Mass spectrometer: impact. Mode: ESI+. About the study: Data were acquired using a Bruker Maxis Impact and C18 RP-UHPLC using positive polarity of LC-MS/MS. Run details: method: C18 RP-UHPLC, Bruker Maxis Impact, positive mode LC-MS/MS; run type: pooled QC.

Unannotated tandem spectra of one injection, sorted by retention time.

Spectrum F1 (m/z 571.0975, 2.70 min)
mass_to_charge = [156.0111, 226.0237, 279.0891, 293.0119, 294.0179, 295.0082, 301.0711, 302.0749, 303.0685, 326.9870]
i = [0.01, 0.01, 0.04, 0.18, 0.02, 0.02, 1.00, 0.15, 0.05, 0.01]

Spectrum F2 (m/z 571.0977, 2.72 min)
mass_to_charge = [156.0076, 208.0129, 226.0243, 293.0128, 294.0177, 301.0714, 302.0750, 303.0714, 304.0652, 326.9855]
i = [0.01, 0.01, 0.02, 0.15, 0.02, 1.00, 0.15, 0.06, 0.01, 0.01]

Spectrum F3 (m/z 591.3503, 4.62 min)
mass_to_charge = [105.0684, 117.0664, 191.0847, 233.1302, 234.1346, 278.1882, 279.1914, 280.1945]
i = [0.01, 0.02, 0.01, 0.16, 0.02, 1.00, 0.20, 0.03]

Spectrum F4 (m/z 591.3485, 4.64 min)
mass_to_charge = [117.0695, 191.0824, 233.1312, 234.1328, 278.1883, 279.1922]
i = [0.02, 0.03, 0.10, 0.06, 1.00, 0.21]

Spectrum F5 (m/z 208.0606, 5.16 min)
mass_to_charge = [70.9803, 84.9570, 141.0648, 156.0773, 184.1104, 185.1133, 196.1122]
i = [0.11, 0.07, 0.05, 0.07, 1.00, 0.12, 0.05]

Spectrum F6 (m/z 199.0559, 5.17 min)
mass_to_charge = [140.9583, 156.0797, 158.9669, 168.9629, 176.9804, 184.1095, 185.1110]
i = [0.15, 0.12, 0.29, 0.14, 0.14, 1.00, 0.10]

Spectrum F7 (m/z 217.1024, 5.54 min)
mass_to_charge = [133.9247, 184.1115, 185.1131, 212.1040, 213.1090]
i = [0.21, 1.00, 0.23, 0.75, 0.13]

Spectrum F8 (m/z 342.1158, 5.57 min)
mass_to_charge = [158.0945, 160.1099, 172.1102, 184.1096, 212.1048, 213.1078, 240.0665, 240.1013, 256.0950, 258.0776, 260.0349, 268.0945, 269.0983, 270.1007, 276.0886, 286.1037, 305.0800, 314.0829, 319.0948, 326.0464, 327.0799, 328.0967, 329.0326, 330.0288, 333.1093, 342.1178]
i = [0.02, 0.01, 0.01, 0.06, 0.12, 0.02, 0.03, 0.01, 0.02, 0.02, 0.02, 1.00, 0.16, 0.02, 0.02, 0.02, 0.01, 0.02, 0.01, 0.02, 0.01, 0.01, 0.02, 0.02, 0.01, 0.02]

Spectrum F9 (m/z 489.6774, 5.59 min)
mass_to_charge = [240.0680, 258.0786, 268.0949, 269.0984, 276.0884, 298.0742, 305.0797, 306.0840, 314.0844, 315.0872, 316.0837, 319.0956, 320.0982, 324.0519, 328.1002, 329.1034, 333.1109, 334.1136, 335.1086, 342.0645, 342.1160, 343.1184, 344.1129, 360.0743, 370.0950, 388.1058, 389.1090, 489.6772]
i = [0.05, 0.05, 0.46, 0.08, 0.04, 0.02, 0.17, 0.02, 0.26, 0.02, 0.02, 0.40, 0.04, 0.02, 0.50, 0.05, 1.00, 0.12, 0.02, 0.04, 0.95, 0.10, 0.02, 0.02, 0.07, 0.08, 0.02, 0.11]

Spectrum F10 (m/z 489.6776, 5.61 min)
mass_to_charge = [240.0674, 258.0782, 268.0946, 269.0986, 276.0890, 294.1014, 298.0710, 305.0801, 306.0909, 314.0840, 315.0883, 316.0839, 319.0957, 320.0987, 324.0546, 328.1001, 329.1017, 333.1113, 334.1124, 342.0637, 342.1160, 343.1200, 344.1120, 360.0737, 370.0947, 388.1045, 389.1085, 489.6763]
i = [0.09, 0.10, 0.72, 0.12, 0.09, 0.02, 0.03, 0.25, 0.02, 0.45, 0.03, 0.05, 0.44, 0.04, 0.03, 0.67, 0.06, 0.89, 0.08, 0.05, 1.00, 0.12, 0.03, 0.04, 0.09, 0.14, 0.03, 0.06]

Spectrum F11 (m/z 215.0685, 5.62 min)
mass_to_charge = [90.9000, 131.9276, 133.9249, 149.9361, 156.0767, 182.0927, 184.1091, 185.1146, 212.1044, 213.1143]
i = [0.10, 0.16, 0.10, 0.14, 0.10, 0.07, 0.67, 0.15, 1.00, 0.07]

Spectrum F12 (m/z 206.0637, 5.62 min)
mass_to_charge = [156.0804, 184.1102]
i = [0.12, 1.00]

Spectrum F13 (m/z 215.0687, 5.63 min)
mass_to_charge = [90.9014, 92.8999, 131.9266, 133.9215, 184.1105, 185.1127, 212.1056]
i = [0.42, 0.21, 0.55, 0.20, 1.00, 0.26, 0.88]

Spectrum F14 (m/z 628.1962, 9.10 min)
mass_to_charge = [73.0453, 147.0661, 149.0419, 207.0306, 223.0615, 224.0624, 225.0447, 266.9975, 267.9987, 281.0492, 285.0086, 286.0074, 297.0804, 299.0593, 300.0648, 301.0591, 341.0177, 342.0195, 355.0688, 356.0701, 357.0672, 359.0272, 360.0268, 371.0998, 372.1057, 373.0896, 429.0877, 430.0872]
i = [0.05, 0.09, 0.07, 0.10, 0.60, 0.10, 0.18, 0.22, 0.06, 0.19, 0.27, 0.08, 0.09, 0.50, 0.07, 0.06, 0.14, 0.07, 1.00, 0.31, 0.21, 0.17, 0.06, 0.26, 0.08, 0.09, 0.13, 0.06]

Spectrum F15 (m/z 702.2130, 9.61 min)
mass_to_charge = [73.0466, 149.0454, 167.0523, 207.0324, 223.0618, 224.0620, 225.0434, 266.9967, 281.0501, 282.0518, 285.0080, 286.0127, 297.0809, 299.0605, 300.0609, 301.0561, 341.0160, 342.0189, 355.0692, 356.0697, 357.0684, 359.0295, 360.0303, 371.1013, 372.1003, 429.0874, 430.0905, 431.0893]
i = [0.08, 0.08, 0.07, 0.06, 0.54, 0.11, 0.13, 0.18, 0.37, 0.12, 0.12, 0.08, 0.18, 0.51, 0.07, 0.09, 0.23, 0.07, 1.00, 0.40, 0.30, 0.34, 0.17, 0.39, 0.20, 0.34, 0.16, 0.07]

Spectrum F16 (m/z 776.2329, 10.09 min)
mass_to_charge = [147.0648, 149.0441, 167.0561, 223.0619, 224.0630, 225.0426, 266.9986, 281.0493, 285.0071, 286.0103, 297.0787, 299.0592, 300.0638, 341.0170, 342.0174, 343.0103, 355.0680, 356.0691, 357.0691, 359.0267, 360.0279, 371.0997, 372.1014, 373.0989, 415.0362, 429.0886, 430.0875, 445.1178]
i = [0.07, 0.10, 0.05, 0.34, 0.07, 0.10, 0.15, 0.21, 0.17, 0.06, 0.11, 0.28, 0.06, 0.23, 0.10, 0.05, 1.00, 0.30, 0.23, 0.20, 0.09, 0.42, 0.13, 0.06, 0.06, 0.20, 0.10, 0.11]

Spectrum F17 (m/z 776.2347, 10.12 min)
mass_to_charge = [147.0648, 149.0458, 221.0863, 223.0624, 224.0645, 225.0426, 266.9997, 281.0475, 282.0573, 285.0082, 286.0060, 297.0839, 299.0595, 300.0643, 301.0554, 341.0153, 355.0675, 356.0713, 357.0692, 359.0291, 360.0253, 361.0207, 371.1012, 372.1009, 415.0375, 429.0890, 430.0898, 445.1217]
i = [0.08, 0.07, 0.06, 0.33, 0.08, 0.12, 0.12, 0.31, 0.06, 0.20, 0.07, 0.10, 0.30, 0.12, 0.07, 0.26, 1.00, 0.30, 0.19, 0.28, 0.10, 0.06, 0.27, 0.12, 0.06, 0.15, 0.09, 0.07]

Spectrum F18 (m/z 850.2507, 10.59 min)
mass_to_charge = [149.0431, 150.0433, 223.0609, 224.0663, 239.0940, 266.9969, 281.0492, 285.0063, 286.0119, 297.0784, 299.0613, 341.0157, 343.0190, 355.0687, 356.0681, 357.0635, 359.0262, 360.0283, 361.0263, 371.1009, 372.0988, 373.0875, 374.0997, 415.0382, 429.0870, 430.0855, 431.0866, 445.1230]
i = [0.07, 0.05, 0.29, 0.06, 0.09, 0.08, 0.22, 0.11, 0.07, 0.09, 0.17, 0.16, 0.06, 1.00, 0.33, 0.19, 0.22, 0.13, 0.09, 0.31, 0.14, 0.07, 0.06, 0.06, 0.23, 0.09, 0.06, 0.09]
